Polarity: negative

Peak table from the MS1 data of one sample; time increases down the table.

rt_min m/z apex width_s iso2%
19.00 115.919 4.1e0 7 -
19.00 542.729 3.0e0 3 -
19.00 194.907 3.0e0 5 -
19.01 129.884 6.1e0 2 -
19.01 146.888 6.1e0 7 -
19.01 142.896 5.1e0 3 -
19.02 138.007 3.0e0 5 -
19.03 144.887 4.1e0 5 -
19.03 429.795 3.0e0 5 -
19.03 627.643 2.0e0 5 -
19.04 159.892 1.0e1 7 -
19.04 294.824 3.0e0 3 -
19.05 129.881 5.1e0 4 -
19.05 344.880 3.0e0 5 -
19.06 206.971 2.7e1 21 -
19.06 130.887 5.1e0 13 -
19.08 173.869 2.5e1 4 -
19.08 162.931 3.2e0 6 -
19.09 144.940 5.1e0 4 -
19.09 218.862 1.3e1 4 -
19.09 164.894 5.1e0 4 -
19.10 152.894 8.7e0 12 -
19.11 190.926 2.1e1 11 -
19.13 594.652 3.0e0 3 -
19.15 103.919 1.7e1 7 -
19.15 104.923 3.0e0 5 -
19.15 184.887 2.0e0 5 -
19.16 207.919 3.0e0 2 -
19.18 136.903 5.1e0 6 -
19.19 100.932 6.1e0 4 -
19.20 116.929 1.8e1 2 -
19.20 178.981 1.3e1 7 -
19.20 307.857 7.1e0 4 -
19.20 142.899 5.1e0 5 -
19.20 572.693 3.0e0 4 -
19.21 134.984 1.7e1 9 -
19.23 102.951 2.8e1 4 -
19.23 183.009 1.7e1 3 -
19.23 159.889 7.0e0 2 -
19.23 475.762 3.0e0 3 -
